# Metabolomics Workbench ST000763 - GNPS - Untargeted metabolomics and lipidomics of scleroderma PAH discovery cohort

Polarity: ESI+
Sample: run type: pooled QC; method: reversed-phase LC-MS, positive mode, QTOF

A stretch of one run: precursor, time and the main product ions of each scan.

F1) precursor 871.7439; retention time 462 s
871.7325 <17>
813.6817 <100>
811.6570 <7>
184.0735 <14>

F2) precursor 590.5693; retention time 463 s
590.5683 <100>
588.6321 <2>
573.4046 <2>
447.3471 <4>
391.3490 <3>
377.3212 <3>
335.2518 <1>
328.3207 <8>
310.3103 <19>
309.2752 <2>
308.2920 <3>
291.2235 <1>
200.2355 <4>
195.1221 <19>
177.1120 <1>
151.0976 <1>
133.0841 <5>
89.0606 <3>

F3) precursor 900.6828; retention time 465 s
900.6750 <100>
842.6589 <5>
841.5939 <7>
813.6845 <74>
184.0725 <15>

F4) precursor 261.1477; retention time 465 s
226.1842 <11>
226.1429 <6>
160.0347 <35>
160.0025 <42>
159.9606 <5>
159.0304 <26>
158.9990 <33>
141.0052 <33>
140.0064 <18>
99.9825 <22>
98.9761 <100>

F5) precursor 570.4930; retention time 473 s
553.4383 <7>
552.5096 <100>
385.2236 <5>
371.2298 <5>
369.3516 <32>
314.2795 <27>
313.2728 <5>

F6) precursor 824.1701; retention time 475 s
824.1641 <13>
765.5934 <100>
764.5915 <57>
641.6030 <48>
640.5981 <39>

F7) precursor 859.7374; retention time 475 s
801.6809 <100>
184.0721 <18>

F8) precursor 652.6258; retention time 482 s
652.6292 <79>
643.5380 <9>
635.5982 <7>
635.5437 <10>
634.6113 <18>
617.5696 <10>
617.5418 <47>
616.5887 <7>
575.5018 <34>
547.4835 <11>
547.4620 <12>
519.4340 <12>
435.3446 <33>
407.3154 <21>
381.2976 <7>
379.2851 <66>
355.3217 <7>
355.2846 <100>
353.2713 <7>
337.2877 <6>
263.2400 <12>
245.2222 <4>
59.0639 <7>

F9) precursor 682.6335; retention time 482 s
682.6263 <100>
665.4587 <15>
664.6147 <2>
647.5619 <2>
646.6273 <2>
609.4000 <5>
88.1140 <40>
88.0778 <2>

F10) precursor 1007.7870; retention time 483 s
1007.7809 <100>
925.6817 <3>
837.6881 <6>
617.5117 <69>
413.2666 <47>

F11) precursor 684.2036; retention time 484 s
684.2015 <100>
489.0582 <1>
429.0864 <25>
400.9838 <2>
355.0692 <10>
341.0190 <15>
281.0519 <3>
266.9953 <1>
221.0838 <4>
207.0308 <2>
147.0659 <1>

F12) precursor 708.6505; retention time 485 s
708.6498 <100>
690.6581 <3>
621.6053 <2>
603.5893 <3>
88.1130 <60>

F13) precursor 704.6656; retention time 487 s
704.6753 <100>
370.3527 <12>
369.3430 <12>
336.2398 <19>
184.0754 <23>
184.0673 <8>
59.0627 <21>

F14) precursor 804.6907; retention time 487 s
804.6992 <100>
745.4614 <4>
621.5016 <1>
621.4645 <2>
603.5317 <2>
414.2893 <1>
414.2685 <12>
413.2655 <22>
186.0826 <1>
185.0616 <1>
184.0728 <19>

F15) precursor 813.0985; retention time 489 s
794.7179 <6>
788.6716 <8>
787.6118 <6>
184.0728 <100>

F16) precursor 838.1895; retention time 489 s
838.1822 <21>
779.6116 <100>
778.6075 <69>
655.6183 <47>
654.6162 <48>

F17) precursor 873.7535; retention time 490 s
815.7006 <100>
184.0737 <15>

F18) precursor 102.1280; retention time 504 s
102.1295 <100>
74.0995 <3>
60.0850 <40>
60.0482 <50>
58.0687 <6>

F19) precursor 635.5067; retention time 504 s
635.4986 <100>
617.6024 <16>
605.6301 <1>
562.3847 <1>
562.3746 <1>
370.3530 <1>
283.2898 <1>
281.2609 <1>
265.2748 <3>
264.2712 <5>
263.2603 <3>
262.2470 <4>
253.2777 <1>
252.2658 <2>
250.2515 <1>
249.2507 <1>

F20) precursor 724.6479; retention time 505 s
722.4213 <5>
707.5137 <6>
689.5786 <9>
664.4688 <4>
623.6241 <15>
622.6216 <10>
607.6038 <7>
606.6133 <8>
605.6056 <26>
604.6090 <23>
371.3604 <6>
370.3583 <14>
369.3545 <8>
265.2734 <6>
264.2696 <9>
103.1321 <15>
103.0869 <4>
102.1283 <100>
88.1140 <18>

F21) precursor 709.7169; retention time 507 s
709.7159 <100>
622.6156 <7>
604.5986 <16>
586.5949 <1>
264.2696 <2>
236.2386 <2>
88.1135 <32>

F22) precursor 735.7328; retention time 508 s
735.7332 <100>
648.6268 <6>
630.6135 <19>
264.2699 <2>
88.1137 <26>

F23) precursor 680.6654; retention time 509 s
680.6609 <100>
663.4525 <29>
607.3933 <9>
603.5338 <11>
575.5022 <94>
551.3293 <4>
547.4730 <8>
435.3478 <15>
409.3358 <6>
407.3174 <99>
383.3167 <97>
381.3002 <20>
379.2807 <11>
369.3529 <6>
263.2381 <7>
59.0625 <13>

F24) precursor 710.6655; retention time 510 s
675.6008 <5>
644.5893 <6>
623.6277 <9>
623.5981 <7>
622.6257 <5>
605.6038 <48>
604.6137 <9>
587.5944 <6>
89.1161 <12>
88.1131 <100>

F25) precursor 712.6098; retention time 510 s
712.6058 <100>
695.5769 <6>
677.5661 <80>
607.6207 <8>
605.5500 <23>
413.3224 <7>
369.3577 <19>
339.2906 <18>
267.2603 <3>
88.1127 <13>

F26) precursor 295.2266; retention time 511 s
278.1377 <40>
277.2262 <100>
277.2065 <67>
259.2080 <45>
253.1655 <64>
222.1270 <60>
216.8764 <24>
212.1386 <58>
204.1073 <11>
194.1399 <33>
166.0982 <31>
162.0945 <20>
151.1111 <64>
127.0873 <18>
111.0850 <25>
109.0387 <25>
102.1264 <12>
59.0632 <18>

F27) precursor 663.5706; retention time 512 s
663.5628 <100>
645.6369 <50>
645.5561 <2>
627.6328 <7>
607.3860 <11>
576.4208 <6>
562.4012 <5>
551.3292 <9>
495.2641 <4>
477.4397 <4>
369.3529 <52>
333.2765 <3>
297.2939 <2>
296.2948 <3>
295.2274 <9>
279.2847 <8>
278.2863 <10>
277.2130 <4>
259.2367 <3>
102.1293 <2>

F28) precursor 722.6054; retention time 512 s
722.5974 <51>
705.5006 <8>
687.5637 <9>
607.5619 <8>
369.3511 <100>
319.2259 <8>
301.2153 <5>

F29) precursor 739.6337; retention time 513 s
739.6284 <100>
704.5723 <3>
679.4742 <1>
670.6038 <2>
654.6398 <2>
654.6124 <1>
581.5349 <1>
370.3541 <15>
369.3508 <11>
258.2231 <1>
161.1287 <1>
149.1302 <1>
95.0887 <1>
88.1119 <1>
59.0643 <5>

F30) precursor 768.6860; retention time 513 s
768.6876 <100>
686.6248 <1>
686.5704 <1>
670.6171 <1>
627.5417 <1>
627.5099 <1>
579.5309 <2>
389.2957 <1>
308.2915 <1>
282.2773 <2>
184.0724 <3>
88.1128 <23>

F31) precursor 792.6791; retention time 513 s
792.6688 <100>
775.7497 <4>
775.6431 <3>
775.6088 <4>
774.5378 <1>
757.6406 <1>
733.6346 <1>
707.6439 <1>
672.6356 <1>
651.5283 <2>
641.5646 <2>
641.5364 <2>
619.5175 <2>
607.5752 <1>
607.5543 <2>
603.5364 <9>
577.5287 <3>
551.4981 <2>
519.4119 <8>
495.4061 <5>
493.3876 <13>
491.3815 <9>
491.3586 <4>
310.3089 <2>
308.3017 <6>
184.0751 <2>
144.1397 <1>
88.1135 <9>

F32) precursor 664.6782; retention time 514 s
647.6678 <18>
646.6424 <100>
629.5389 <22>
628.6339 <15>
616.6234 <4>
608.3945 <4>
280.2901 <8>
279.2880 <20>
278.2854 <13>
59.0632 <7>

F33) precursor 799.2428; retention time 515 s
799.2504 <100>
781.6591 <5>
739.5844 <5>
737.4548 <4>
521.4661 <13>
521.4515 <4>
392.2872 <86>
391.2852 <87>
279.1572 <12>
261.2190 <4>
261.1494 <15>
184.0727 <12>
168.0376 <5>
167.0290 <10>
149.0258 <32>
59.0632 <5>

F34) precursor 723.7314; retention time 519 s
723.7321 <100>
636.6249 <9>
618.6172 <22>
600.6089 <2>
370.3557 <7>
369.3531 <6>
264.2689 <4>
88.1137 <39>

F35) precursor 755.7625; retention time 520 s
755.7573 <100>
737.7203 <3>
737.5708 <1>
697.5588 <1>
673.6437 <5>
673.6008 <3>
670.6100 <8>
668.6571 <15>
650.6450 <5>
620.6360 <2>
611.9099 <1>
611.8610 <2>
580.5577 <1>
580.5458 <2>
454.3670 <3>
453.5268 <4>
452.5232 <3>
119.1258 <1>
88.1135 <17>
74.0989 <3>

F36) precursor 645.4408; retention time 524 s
645.4392 <100>
627.4946 <1>
589.4031 <1>
589.3594 <1>
489.4385 <1>
439.2843 <1>
439.2667 <1>
401.2170 <1>
369.3549 <4>
367.3393 <1>
345.1690 <1>
289.0955 <1>
280.2694 <1>
265.2719 <1>
262.2551 <2>
175.1448 <1>
59.0619 <1>

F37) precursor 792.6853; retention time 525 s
792.6796 <100>
775.7404 <2>
774.5536 <1>
746.5780 <1>
733.5752 <1>
733.5103 <1>
705.5072 <1>
651.5468 <1>
651.5090 <1>
607.5507 <2>
493.3880 <2>
389.2961 <2>
387.2885 <2>
308.2977 <2>
306.2822 <1>
102.1303 <1>
88.1131 <14>

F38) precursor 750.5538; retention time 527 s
750.5544 <100>
715.5999 <1>
715.5643 <1>
651.6689 <1>
651.6466 <1>
649.5629 <1>
645.6515 <1>
645.6375 <1>
633.6349 <5>
632.6255 <1>
397.3847 <1>
310.3067 <1>
264.2682 <1>
88.1136 <9>
59.0622 <1>

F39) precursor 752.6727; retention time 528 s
752.6693 <100>
717.5917 <1>
717.5636 <1>
633.6094 <1>
549.4852 <8>
521.4472 <2>
102.1302 <4>
88.1138 <26>

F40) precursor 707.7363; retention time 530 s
707.7365 <100>
690.7209 <27>
690.5750 <2>
672.6334 <6>
672.6004 <12>
667.2428 <4>
648.5765 <2>
648.5370 <2>
647.5597 <7>
639.6383 <2>
630.5353 <10>
620.6248 <5>
608.6414 <4>
608.6299 <3>
602.6279 <4>
592.5901 <4>
590.6373 <3>
578.5200 <2>
524.4738 <7>
523.4794 <3>
468.4074 <3>
438.3600 <2>
433.3328 <4>
410.3807 <3>
410.3626 <3>
409.3630 <3>
337.2762 <2>
88.1136 <25>

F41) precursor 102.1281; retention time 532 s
102.1298 <100>
74.0998 <5>
60.0848 <38>
60.0484 <56>
58.0683 <9>

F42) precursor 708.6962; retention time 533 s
708.6919 <100>
706.4351 <1>
691.5860 <1>
650.6410 <1>
632.6336 <5>
603.5340 <5>
575.5027 <19>
547.4742 <5>
521.4541 <1>
519.4407 <2>
491.4089 <3>
465.3925 <1>
463.3781 <6>
437.3641 <3>
435.3475 <17>
411.3470 <20>
409.3315 <11>
264.2702 <1>
263.2384 <1>
59.0638 <17>

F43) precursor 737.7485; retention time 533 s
737.7477 <100>
650.6443 <19>
632.6340 <46>
614.6235 <3>
264.2693 <8>
88.1139 <61>

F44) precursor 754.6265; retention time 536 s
754.6221 <70>
713.3807 <22>
672.6226 <100>
102.1266 <5>

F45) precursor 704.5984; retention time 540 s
704.5905 <71>
669.5598 <26>
369.3505 <100>
367.3341 <6>
301.2171 <7>

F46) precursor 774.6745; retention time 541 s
774.6730 <100>
757.5779 <3>
756.7110 <2>
756.5649 <5>
756.5364 <1>
730.5599 <2>
715.4783 <2>
689.6419 <2>
689.5775 <9>
549.5160 <1>
549.4895 <1>
503.3642 <1>
432.3553 <1>
371.1277 <2>
295.0948 <1>
222.0884 <1>
221.0836 <3>
191.1781 <1>
185.0768 <1>
184.0734 <5>
88.1135 <17>

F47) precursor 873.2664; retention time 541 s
873.2665 <100>
870.4743 <1>
856.7744 <1>
856.7204 <6>
855.7522 <1>
855.7265 <12>
838.7095 <1>
786.6135 <14>
786.5840 <2>
786.5602 <2>
617.5067 <2>
614.4706 <2>
601.5124 <6>
601.4916 <1>
576.4965 <2>
574.4464 <1>
573.4776 <1>
184.0709 <2>
59.0639 <7>

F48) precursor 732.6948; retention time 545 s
732.6978 <100>
697.5854 <7>
646.6686 <2>
646.6396 <3>
547.3251 <2>
371.3596 <18>
370.3551 <31>
369.3521 <16>
328.2373 <2>
184.0754 <1>
161.1344 <2>
88.1135 <17>

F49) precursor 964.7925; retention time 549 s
964.7847 <100>
929.7547 <76>
649.5147 <6>
647.4996 <8>
601.5167 <12>

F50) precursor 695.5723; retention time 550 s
580.5372 <100>
369.3515 <24>
327.2493 <13>
309.2415 <6>

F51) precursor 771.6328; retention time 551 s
754.5239 <6>
753.5434 <9>
736.4787 <9>
713.5770 <4>
713.5609 <15>
712.5819 <4>
712.5549 <10>
711.5643 <100>
709.5599 <23>
709.5312 <17>
706.4879 <8>
706.4220 <6>
689.5739 <25>
686.6401 <4>
664.3851 <4>
640.6451 <19>
640.6191 <12>
611.8830 <8>
611.8519 <12>
553.5504 <7>
469.6502 <9>
431.2882 <31>
369.3431 <5>
352.2142 <24>
184.0761 <9>
59.0625 <7>
